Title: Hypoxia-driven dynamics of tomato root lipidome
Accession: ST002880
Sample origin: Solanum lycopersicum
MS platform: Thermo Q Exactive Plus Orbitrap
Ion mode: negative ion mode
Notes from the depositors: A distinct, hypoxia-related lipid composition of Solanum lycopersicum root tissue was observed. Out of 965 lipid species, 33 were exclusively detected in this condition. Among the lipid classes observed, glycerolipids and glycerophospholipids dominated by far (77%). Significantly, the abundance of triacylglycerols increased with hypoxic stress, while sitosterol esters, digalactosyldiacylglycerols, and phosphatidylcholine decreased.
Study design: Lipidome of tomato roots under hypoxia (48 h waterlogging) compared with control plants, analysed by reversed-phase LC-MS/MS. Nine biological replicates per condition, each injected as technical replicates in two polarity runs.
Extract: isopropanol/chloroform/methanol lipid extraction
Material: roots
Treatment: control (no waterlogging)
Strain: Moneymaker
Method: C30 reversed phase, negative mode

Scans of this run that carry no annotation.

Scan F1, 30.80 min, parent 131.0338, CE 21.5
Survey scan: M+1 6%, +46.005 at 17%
productMz = [131.0337, 113.9251, 87.0437, 85.0642, 69.9577, 59.0121];
intensity = [43, 24, 100, 33, 96, 13];

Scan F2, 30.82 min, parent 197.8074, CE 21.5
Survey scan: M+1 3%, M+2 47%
productMz = [197.8073, 162.8381, 160.8411, 112.9843, 103.9751, 101.9793, 61.9868];
intensity = [100, 26, 9, 3, 5, 1, 1];

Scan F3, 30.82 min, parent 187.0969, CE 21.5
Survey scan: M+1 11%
productMz = [187.0969, 169.0861, 169.0500, 159.8927, 158.8919, 143.8977, 143.1062, 143.0702, 142.9427, 142.8970, 126.0993, 125.0959, 116.9269, 115.9193, 112.9842, 99.9245, 71.0786, 59.0122];
intensity = [100, 2, 2, 12, 9, 8, 2, 2, 2, 7, 3, 49, 2, 2, 1, 4, 4, 2];

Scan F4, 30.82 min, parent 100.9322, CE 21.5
productMz = [100.9322, 63.0474];
intensity = [100, 2];

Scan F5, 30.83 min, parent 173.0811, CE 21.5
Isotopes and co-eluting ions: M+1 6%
productMz = [173.0810, 156.9775, 156.8937, 129.8781, 129.0909, 129.0541, 127.1117, 112.9842, 111.0802, 78.9531, 76.9573, 59.0122, 54.9869];
intensity = [100, 2, 2, 5, 6, 5, 4, 8, 63, 9, 6, 5, 2];

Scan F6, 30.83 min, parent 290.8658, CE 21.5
productMz = [258.8758, 164.8882, 70.0616];
intensity = [100, 14, 10];

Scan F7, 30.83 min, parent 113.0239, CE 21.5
productMz = [68.9942];
intensity = [100];

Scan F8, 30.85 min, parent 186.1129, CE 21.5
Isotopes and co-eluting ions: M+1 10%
productMz = [186.1127, 169.0860, 158.8922, 143.0700, 142.8970, 142.0946, 125.0959, 112.9841];
intensity = [100, 2, 13, 2, 6, 2, 63, 3];

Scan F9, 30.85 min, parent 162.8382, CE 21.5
productMz = [162.8383, 119.0491, 118.9913, 70.9365];
intensity = [100, 11, 5, 9];

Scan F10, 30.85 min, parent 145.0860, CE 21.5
productMz = [145.0858, 116.9268, 116.9193, 115.9193, 101.9322, 101.0594, 100.9322, 99.9242, 99.0801, 83.0487];
intensity = [28, 4, 11, 100, 4, 30, 34, 6, 18, 27];

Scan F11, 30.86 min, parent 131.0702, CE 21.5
productMz = [131.0702, 113.9250, 113.0232, 99.9241, 87.0437, 85.0644, 69.0330, 51.0389];
intensity = [74, 20, 12, 17, 100, 44, 13, 8];

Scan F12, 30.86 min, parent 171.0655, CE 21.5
productMz = [171.0655, 127.1113, 127.0752, 125.0953, 112.9842, 109.0646, 99.0801, 94.1101, 76.9560, 74.9605, 73.9208, 71.0889, 71.0856, 71.0803];
intensity = [42, 15, 100, 6, 97, 14, 8, 6, 58, 33, 6, 12, 16, 11];

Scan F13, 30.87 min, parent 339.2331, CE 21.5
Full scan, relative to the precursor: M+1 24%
productMz = [339.2330, 163.1115];
intensity = [100, 4];

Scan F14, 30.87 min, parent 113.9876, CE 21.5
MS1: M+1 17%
productMz = [113.9875, 70.0919, 69.9976, 68.9943, 59.0487, 57.0330];
intensity = [16, 12, 85, 100, 7, 4];

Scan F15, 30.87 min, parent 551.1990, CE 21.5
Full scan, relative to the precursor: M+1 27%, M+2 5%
productMz = [112.9842, 68.9942];
intensity = [100, 12];

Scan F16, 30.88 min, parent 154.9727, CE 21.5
productMz = [112.9842, 111.0800, 68.9942, 60.9856, 58.9899];
intensity = [100, 4, 18, 24, 10];

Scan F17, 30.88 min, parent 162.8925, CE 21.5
productMz = [162.8925, 119.0490, 118.9912, 61.9525, 55.0592];
intensity = [100, 8, 3, 1, 1];

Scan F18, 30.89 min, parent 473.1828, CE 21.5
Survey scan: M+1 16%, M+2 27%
productMz = [115.8376, 112.9843, 99.9920, 68.9941];
intensity = [3, 100, 5, 9];

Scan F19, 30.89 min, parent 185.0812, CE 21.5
productMz = [185.0813, 167.0704, 156.8938, 141.0910, 141.0551, 140.8987, 125.0961, 123.0803, 113.0959, 111.9959, 111.0801, 97.0645, 89.9867, 83.0489, 71.0882, 71.0844, 71.0798, 56.0348];
intensity = [83, 9, 91, 100, 8, 59, 43, 11, 6, 5, 6, 11, 5, 7, 11, 21, 5, 5];

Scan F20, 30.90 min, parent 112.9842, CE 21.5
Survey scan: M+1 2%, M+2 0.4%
productMz = [112.9842, 68.9942];
intensity = [9, 100];

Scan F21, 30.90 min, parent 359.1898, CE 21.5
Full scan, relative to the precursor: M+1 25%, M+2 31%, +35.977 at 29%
productMz = [359.1848, 295.1810, 233.1655, 219.1324, 112.9843, 110.9377];
intensity = [18, 44, 100, 15, 37, 16];

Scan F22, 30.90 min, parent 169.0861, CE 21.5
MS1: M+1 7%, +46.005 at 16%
productMz = [169.0859, 141.0911, 134.8939, 125.0959, 125.0597, 123.0800, 97.0645, 83.0485, 71.0488];
intensity = [44, 5, 4, 100, 13, 4, 8, 4, 8];

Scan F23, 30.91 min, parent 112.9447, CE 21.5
productMz = [68.9943];
intensity = [100];

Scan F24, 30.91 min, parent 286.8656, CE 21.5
productMz = [255.8753, 254.8754, 254.8495, 187.1128, 160.8881, 112.9842];
intensity = [6, 100, 7, 3, 11, 14];

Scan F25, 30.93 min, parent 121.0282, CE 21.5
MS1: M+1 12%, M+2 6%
productMz = [121.0282, 108.9466, 94.0285, 83.0928, 67.0272, 61.9871];
intensity = [100, 2, 5, 2, 2, 2];

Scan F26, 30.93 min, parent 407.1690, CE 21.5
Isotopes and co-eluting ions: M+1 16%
productMz = [362.2995, 304.1599, 112.9842, 104.9540, 70.9081, 68.9942];
intensity = [4, 4, 100, 4, 19, 7];

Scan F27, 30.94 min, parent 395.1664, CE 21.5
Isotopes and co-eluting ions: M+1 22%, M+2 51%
productMz = [316.9547, 233.1658, 181.8684, 70.8901, 70.8859];
intensity = [36, 61, 33, 93, 100];

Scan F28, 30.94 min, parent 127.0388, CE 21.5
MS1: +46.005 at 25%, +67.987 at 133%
productMz = [127.0388, 84.9892, 83.0488, 73.0188, 71.0880, 71.0844, 71.0793, 55.9070, 55.0174];
intensity = [56, 32, 100, 21, 52, 69, 33, 19, 25];

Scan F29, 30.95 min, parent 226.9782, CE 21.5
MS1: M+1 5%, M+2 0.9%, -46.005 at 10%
productMz = [112.9842, 68.9942];
intensity = [100, 7];

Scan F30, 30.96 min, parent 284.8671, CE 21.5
productMz = [284.8664, 252.8771, 158.8893, 112.9844];
intensity = [4, 100, 11, 10];

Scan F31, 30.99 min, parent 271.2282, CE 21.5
productMz = [271.2280, 226.9778, 177.8441, 112.9842, 71.0686, 71.0644, 68.9940];
intensity = [100, 2, 7, 73, 4, 4, 2];

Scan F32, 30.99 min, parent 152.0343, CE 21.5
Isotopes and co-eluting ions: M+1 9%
productMz = [152.0342, 122.0361, 109.0642, 109.0279, 108.0439, 78.9576, 70.9097, 70.9054];
intensity = [100, 5, 5, 4, 7, 4, 7, 7];

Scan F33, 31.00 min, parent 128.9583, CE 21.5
productMz = [101.0232, 85.0647, 85.0281, 77.9896];
intensity = [34, 16, 100, 16];

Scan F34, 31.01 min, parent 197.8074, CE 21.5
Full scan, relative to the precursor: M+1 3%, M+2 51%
productMz = [197.8073, 162.8381, 160.8410, 112.9843, 103.9751, 101.9794, 61.9868];
intensity = [100, 26, 9, 3, 5, 1, 1];

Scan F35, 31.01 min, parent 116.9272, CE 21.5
productMz = [116.9272, 100.9245, 99.9243, 73.0279, 71.0488];
intensity = [100, 1, 11, 5, 1];

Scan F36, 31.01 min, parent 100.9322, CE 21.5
productMz = [100.9322, 90.0068];
intensity = [100, 2];

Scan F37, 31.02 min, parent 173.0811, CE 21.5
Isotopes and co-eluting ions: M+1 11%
productMz = [173.0810, 129.8780, 129.0909, 129.0545, 127.1115, 112.9846, 111.0802, 99.9245, 83.0486, 78.9531, 76.9573, 59.0123];
intensity = [100, 7, 6, 7, 5, 13, 59, 2, 3, 4, 4, 7];

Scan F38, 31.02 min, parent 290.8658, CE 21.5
productMz = [258.8757, 164.8884, 70.0606];
intensity = [100, 12, 12];

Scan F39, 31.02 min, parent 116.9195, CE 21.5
productMz = [100.9246, 99.9243, 99.0071, 73.0279, 71.0485, 69.9578];
intensity = [9, 100, 6, 41, 6, 24];

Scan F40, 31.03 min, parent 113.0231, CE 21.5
productMz = [68.9942];
intensity = [100];

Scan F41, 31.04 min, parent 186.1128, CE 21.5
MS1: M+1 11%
productMz = [186.1127, 169.0862, 158.8920, 143.0704, 142.8967, 142.0943, 125.0959, 112.9843];
intensity = [100, 2, 10, 2, 7, 2, 54, 2];

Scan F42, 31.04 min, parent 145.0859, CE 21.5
productMz = [145.0860, 127.0387, 116.9272, 116.9193, 115.9194, 101.9321, 101.0595, 100.9322, 99.9243, 99.0801, 83.0488];
intensity = [25, 3, 4, 9, 100, 3, 22, 42, 7, 18, 24];

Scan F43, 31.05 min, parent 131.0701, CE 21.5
productMz = [131.0700, 121.8339, 113.9250, 113.0232, 99.9242, 87.0436, 85.0644, 70.9745, 69.0332];
intensity = [76, 9, 32, 11, 13, 100, 49, 33, 7];

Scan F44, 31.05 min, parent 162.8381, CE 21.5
productMz = [162.8382, 135.0081, 119.0491, 119.0124, 118.9912, 91.0206, 78.0407];
intensity = [100, 3, 14, 4, 8, 3, 2];

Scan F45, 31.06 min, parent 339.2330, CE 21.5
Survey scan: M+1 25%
productMz = [339.2329, 163.1115];
intensity = [100, 4];

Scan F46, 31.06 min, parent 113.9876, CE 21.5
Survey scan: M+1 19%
productMz = [113.9875, 97.9300, 69.9976, 68.9942, 68.9438, 68.9397, 59.0487, 57.0330];
intensity = [16, 4, 80, 100, 4, 27, 6, 3];

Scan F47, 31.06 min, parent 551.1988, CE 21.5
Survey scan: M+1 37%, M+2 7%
productMz = [112.9842, 68.9942];
intensity = [100, 11];

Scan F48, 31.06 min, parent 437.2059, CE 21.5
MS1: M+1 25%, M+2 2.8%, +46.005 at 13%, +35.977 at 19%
productMz = [112.9842, 68.9942];
intensity = [100, 10];

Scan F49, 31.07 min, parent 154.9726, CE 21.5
productMz = [112.9842, 111.0802, 68.9942, 60.9856, 58.9900];
intensity = [100, 4, 18, 24, 9];

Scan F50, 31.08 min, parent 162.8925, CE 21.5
productMz = [162.8926, 155.0027, 151.9895, 119.0489, 118.9916, 86.9352];
intensity = [100, 1, 1, 6, 5, 1];

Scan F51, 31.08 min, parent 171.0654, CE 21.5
productMz = [171.0654, 127.1113, 127.0752, 112.9842, 111.0800, 109.0646, 102.9555, 99.0798, 76.9560, 74.9603, 68.9941, 59.0121];
intensity = [49, 18, 100, 88, 6, 15, 7, 7, 49, 35, 8, 7];

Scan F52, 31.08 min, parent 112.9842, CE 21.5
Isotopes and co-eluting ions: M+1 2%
productMz = [112.9842, 68.9942];
intensity = [8, 100];

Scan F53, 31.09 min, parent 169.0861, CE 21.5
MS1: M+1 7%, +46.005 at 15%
productMz = [169.0861, 126.0992, 125.0959, 125.0596, 123.0800, 97.0645, 71.0487, 69.0330];
intensity = [42, 5, 100, 5, 4, 7, 7, 3];

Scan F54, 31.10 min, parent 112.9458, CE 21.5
productMz = [68.9942];
intensity = [100];

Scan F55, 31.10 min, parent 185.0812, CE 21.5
productMz = [185.0808, 180.9451, 167.0708, 156.8938, 142.1228, 141.0909, 140.8987, 125.0960, 123.0803, 113.0591, 97.0644, 62.0199, 54.8992];
intensity = [63, 5, 8, 92, 5, 100, 61, 43, 11, 5, 6, 5, 5];

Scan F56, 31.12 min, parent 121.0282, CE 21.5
productMz = [121.0282, 108.0205, 103.0456, 94.0284, 90.9163, 61.9868];
intensity = [100, 2, 2, 5, 2, 2];

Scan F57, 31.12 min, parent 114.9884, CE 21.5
productMz = [114.9884, 101.9075, 99.9242, 97.9299, 72.0440, 71.0486, 71.0123, 69.9973, 68.9942, 59.0488];
intensity = [6, 4, 49, 11, 4, 5, 12, 4, 100, 4];

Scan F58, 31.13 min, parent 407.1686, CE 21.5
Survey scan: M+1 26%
productMz = [261.4154, 112.9842, 82.5318, 70.4015, 68.9942, 67.9438];
intensity = [4, 100, 3, 24, 6, 3];

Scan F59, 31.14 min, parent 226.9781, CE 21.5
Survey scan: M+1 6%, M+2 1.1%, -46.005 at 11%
productMz = [112.9842, 68.9942];
intensity = [100, 8];

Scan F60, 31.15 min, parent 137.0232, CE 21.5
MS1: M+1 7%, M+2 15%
productMz = [137.0232, 108.0201, 94.0280, 93.0444, 93.0330];
intensity = [96, 29, 11, 18, 100];
